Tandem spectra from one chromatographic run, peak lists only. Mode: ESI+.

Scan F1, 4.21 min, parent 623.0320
BEGIN PEAKS
331.9537 (14)
393.9681 (24)
413.9766 (15)
415.9702 (13)
455.9875 (22)
475.9951 (23)
477.9887 (38)
540.0056 (100)
558.0161 (36)
623.0317 (93)
END PEAKS

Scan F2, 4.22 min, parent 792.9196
BEGIN PEAKS
337.2531 (20)
462.2660 (100)
463.2676 (36)
464.2700 (10)
480.2723 (31)
481.2824 (12)
498.2862 (21)
500.2070 (12)
516.2984 (10)
538.2776 (38)
END PEAKS

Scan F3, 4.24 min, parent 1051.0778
BEGIN PEAKS
462.2646 (53)
463.2695 (18)
480.2781 (46)
481.2806 (17)
498.2852 (52)
499.2966 (14)
516.3019 (39)
538.2805 (100)
539.2817 (24)
1031.6000 (20)
END PEAKS

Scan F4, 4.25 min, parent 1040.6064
BEGIN PEAKS
462.2650 (57)
463.2692 (17)
480.2765 (60)
498.2877 (65)
499.2912 (18)
516.2949 (36)
538.2792 (100)
539.2806 (31)
1031.5956 (44)
1032.5948 (24)
END PEAKS

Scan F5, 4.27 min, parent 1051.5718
BEGIN PEAKS
462.2669 (46)
463.2664 (17)
480.2750 (36)
481.2812 (14)
498.2868 (44)
516.2999 (31)
517.2993 (13)
538.2803 (100)
539.2839 (27)
1031.5898 (21)
END PEAKS

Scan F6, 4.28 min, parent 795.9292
BEGIN PEAKS
337.2527 (27)
462.2663 (100)
463.2717 (38)
480.2755 (30)
498.2868 (21)
500.2150 (14)
520.2682 (23)
538.2808 (94)
539.2827 (30)
560.2589 (18)
END PEAKS

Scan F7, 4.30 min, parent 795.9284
BEGIN PEAKS
337.2505 (17)
462.2652 (82)
463.2697 (30)
480.2778 (25)
481.2820 (12)
498.2851 (15)
520.2745 (20)
538.2822 (100)
539.2814 (26)
560.2628 (17)
END PEAKS

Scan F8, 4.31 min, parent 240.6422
BEGIN PEAKS
108.0107 (25)
126.0206 (100)
127.0241 (12)
145.0980 (29)
157.1019 (15)
183.1160 (15)
185.1315 (18)
187.1207 (13)
197.1322 (17)
213.1622 (18)
END PEAKS

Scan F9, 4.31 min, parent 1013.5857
BEGIN PEAKS
337.2520 (14)
462.2678 (100)
463.2697 (25)
464.2644 (7)
480.2763 (38)
481.2816 (17)
482.2673 (8)
498.2953 (18)
499.2912 (8)
516.2941 (6)
END PEAKS

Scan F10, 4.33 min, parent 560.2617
BEGIN PEAKS
162.1508 (3)
337.2458 (3)
386.3238 (4)
524.2343 (4)
554.2371 (3)
555.2604 (4)
557.2393 (3)
557.2822 (3)
558.2264 (5)
560.2602 (100)
END PEAKS

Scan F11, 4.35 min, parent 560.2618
BEGIN PEAKS
126.0157 (2)
337.2469 (3)
522.2042 (2)
524.2175 (3)
525.2460 (2)
554.2445 (7)
555.2489 (3)
557.2317 (3)
558.2540 (4)
560.2611 (100)
END PEAKS

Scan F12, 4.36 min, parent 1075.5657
BEGIN PEAKS
462.2740 (13)
498.2866 (15)
520.2586 (15)
538.2855 (64)
539.2814 (18)
560.2656 (100)
561.2659 (27)
562.2623 (15)
1053.5773 (19)
1075.5558 (33)
END PEAKS

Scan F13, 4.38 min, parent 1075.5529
BEGIN PEAKS
462.2684 (19)
480.2811 (14)
520.2715 (22)
538.2809 (54)
539.2849 (27)
560.2650 (100)
561.2709 (39)
562.2706 (21)
1053.5707 (13)
1075.5461 (27)
END PEAKS

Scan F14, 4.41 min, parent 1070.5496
BEGIN PEAKS
460.2459 (13)
462.2653 (27)
480.2729 (19)
500.2053 (25)
502.2534 (13)
520.2623 (23)
538.2724 (100)
539.2835 (37)
560.2155 (23)
560.2637 (59)
END PEAKS

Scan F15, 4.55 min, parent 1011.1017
BEGIN PEAKS
462.2676 (14)
464.2822 (100)
465.2844 (32)
482.2929 (44)
483.2986 (15)
498.2890 (13)
500.3033 (19)
504.2791 (11)
522.2851 (99)
523.2883 (31)
END PEAKS

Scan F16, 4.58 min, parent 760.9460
BEGIN PEAKS
464.2825 (100)
465.2835 (30)
466.2823 (9)
482.2910 (15)
486.2645 (22)
487.2683 (6)
504.2759 (27)
505.2824 (8)
522.2852 (56)
523.2888 (16)
END PEAKS

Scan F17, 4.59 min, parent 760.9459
BEGIN PEAKS
464.2826 (100)
465.2862 (33)
466.2789 (7)
482.2924 (13)
486.2653 (27)
487.2691 (7)
504.2750 (25)
505.2774 (8)
522.2863 (60)
523.2905 (18)
END PEAKS

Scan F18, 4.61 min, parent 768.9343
BEGIN PEAKS
464.2821 (100)
465.2838 (28)
466.2929 (9)
482.2901 (7)
486.2690 (17)
502.2333 (5)
504.2765 (21)
505.2758 (5)
522.2863 (53)
523.2902 (10)
END PEAKS

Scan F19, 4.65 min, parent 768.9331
BEGIN PEAKS
462.2663 (9)
464.2796 (100)
465.2867 (33)
466.2791 (10)
482.2925 (8)
486.2659 (23)
504.2806 (19)
522.2836 (49)
523.2858 (13)
538.2712 (8)
END PEAKS

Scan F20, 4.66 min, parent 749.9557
BEGIN PEAKS
339.2658 (5)
464.2818 (100)
465.2841 (35)
466.2815 (11)
467.2786 (3)
482.2918 (10)
483.2948 (4)
500.3061 (2)
END PEAKS

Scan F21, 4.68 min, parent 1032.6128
BEGIN PEAKS
417.3351 (12)
464.2815 (100)
465.2859 (27)
466.2826 (8)
482.2908 (52)
483.2967 (16)
497.2910 (9)
500.3033 (34)
501.3060 (10)
952.6558 (9)
END PEAKS

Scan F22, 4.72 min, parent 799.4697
BEGIN PEAKS
399.3239 (83)
400.3273 (23)
417.3346 (100)
418.3369 (31)
419.3397 (5)
479.2827 (15)
497.2918 (30)
498.2932 (10)
515.3024 (6)
533.3135 (5)
END PEAKS

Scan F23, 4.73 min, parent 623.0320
BEGIN PEAKS
393.9697 (20)
413.9750 (13)
415.9736 (13)
455.9852 (17)
475.9931 (20)
477.9882 (36)
540.0053 (97)
541.0096 (13)
558.0168 (34)
623.0313 (100)
END PEAKS

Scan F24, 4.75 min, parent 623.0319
BEGIN PEAKS
393.9712 (25)
413.9780 (15)
415.9714 (14)
455.9887 (21)
475.9948 (25)
477.9890 (38)
540.0065 (100)
541.0098 (12)
558.0179 (38)
623.0325 (97)
END PEAKS

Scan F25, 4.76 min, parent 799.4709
BEGIN PEAKS
399.3242 (78)
400.3283 (22)
417.3350 (100)
418.3380 (30)
479.2825 (19)
480.2822 (7)
497.2908 (31)
498.2979 (11)
515.2980 (5)
533.3132 (5)
END PEAKS

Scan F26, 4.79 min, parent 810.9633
BEGIN PEAKS
399.3237 (80)
400.3268 (28)
417.3346 (100)
418.3395 (25)
457.3269 (32)
475.3372 (94)
476.3385 (37)
479.2767 (20)
497.2910 (30)
555.2957 (34)
END PEAKS

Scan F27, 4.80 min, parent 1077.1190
BEGIN PEAKS
399.3271 (37)
417.3345 (100)
475.3412 (53)
479.2827 (35)
497.2964 (89)
498.2953 (34)
550.3378 (35)
555.2967 (61)
985.6679 (35)
1007.6448 (36)
END PEAKS

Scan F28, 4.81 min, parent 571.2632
BEGIN PEAKS
381.3173 (2)
431.3081 (3)
457.3281 (7)
473.2913 (3)
475.3380 (20)
476.3452 (4)
535.2562 (2)
553.2513 (13)
554.2601 (3)
571.2602 (100)
END PEAKS

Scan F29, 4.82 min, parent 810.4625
BEGIN PEAKS
399.3237 (79)
417.3358 (80)
418.3362 (32)
457.3268 (39)
475.3382 (100)
476.3348 (32)
479.2791 (37)
497.2913 (41)
498.2972 (20)
555.2880 (33)
END PEAKS

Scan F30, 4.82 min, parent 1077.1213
BEGIN PEAKS
399.3287 (47)
417.3347 (88)
418.3363 (37)
475.3373 (53)
479.2835 (44)
497.2939 (100)
498.2982 (36)
533.3158 (49)
555.3012 (65)
1007.6490 (41)
END PEAKS

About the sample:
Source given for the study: animalia
MS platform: maXis
Preparation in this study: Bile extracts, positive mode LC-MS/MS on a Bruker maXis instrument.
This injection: method: positive mode LC-MS/MS, maXis; material: bile
Title: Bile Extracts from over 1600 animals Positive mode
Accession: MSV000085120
